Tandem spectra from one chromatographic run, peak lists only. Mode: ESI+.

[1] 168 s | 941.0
strong (>30%): 433.5 518.8 526.5 573.0 592.5 617.8 630.0 693.8 787.3 811.7 861.2 929.2 941.0

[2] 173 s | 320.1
strong (>30%): 276.2 320.1
medium (5-30%): 204.1 205.1 206.1 213.1 219.1 233.1 256.1 278.2 302.1
weak (<5%): 191.1 203.1 215.1 220.0 228.1 246.1 277.2

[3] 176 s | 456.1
strong (>30%): 309.1
medium (5-30%): 120.0 121.0 162.0 190.0 193.2 208.0 310.1 327.1 400.0 416.2
weak (<5%): 138.1 188.5 189.1 228.2 264.0 281.1 446.8

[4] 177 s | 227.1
strong (>30%): 227.1
medium (5-30%): 153.1 155.0 168.0 170.0 183.0 184.0 185.0 186.0 205.0 212.0 214.0 227.0 227.1
weak (<5%): 46.5 49.3 51.4 116.0

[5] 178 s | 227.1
strong (>30%): 184.0 227.1
medium (5-30%): 68.9 93.1 115.0 125.0 135.0 168.0 168.0 168.9 183.0 183.7 186.0 193.0 211.0 212.0 216.1 225.0

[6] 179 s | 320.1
strong (>30%): 233.1 276.1 320.1
medium (5-30%): 191.1 203.1 204.1 205.1 218.1 219.1 228.1 231.1 240.1 271.0 277.2 302.1 303.1 318.1
weak (<5%): 213.1

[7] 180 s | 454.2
strong (>30%): 454.2
medium (5-30%): 194.1 262.9 287.6 293.6 309.1 338.6 347.6 391.1 439.1
weak (<5%): 162.0 179.1 257.1 319.1 322.0 334.9 411.5 451.5

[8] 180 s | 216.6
strong (>30%): 208.1
medium (5-30%): 143.1 199.1 208.6 216.6
weak (<5%): 113.1 184.6 185.0 185.6 186.9 200.1 201.5 206.1 208.2 209.1 209.6 210.1 215.0

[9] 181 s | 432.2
strong (>30%): 432.2
medium (5-30%): 143.1 171.1 260.0 417.2
weak (<5%): 72.6 89.6 98.1 168.0 211.0 214.6 259.0 262.0 276.0 285.1 387.2 417.0 418.2

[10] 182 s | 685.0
strong (>30%): 354.0
medium (5-30%): 355.0 356.0 372.0 454.2
weak (<5%): 193.6 211.1 255.9 298.4 318.5 328.0 359.1 362.5 535.0 646.0 655.0 666.5 685.0

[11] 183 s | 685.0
strong (>30%): 354.0
medium (5-30%): 123.4 182.0 236.0 244.5 275.0 340.0 352.6 353.5 355.0 356.0 357.0 372.0 373.0 375.0 437.9 655.0 673.0

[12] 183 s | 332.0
strong (>30%): 187.0 315.0
medium (5-30%): 174.0 186.0 251.0 267.0 316.0 317.0 321.0 332.0
weak (<5%): 65.5 159.0 173.0 188.0 191.0 239.0 283.0 310.2

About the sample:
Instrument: maXis
Preparation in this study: Compounds in DMSO at 10 mM, pooled from plate wells, analysed by LC-MS/MS on a maXis qTOF.
Run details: material: pooled drug library compounds in DMSO; extract: DMSO; source collection: NIH clinical collection plate; run type: standard
Project: FDA(Selleckchemicals) NIHcollectionIandII
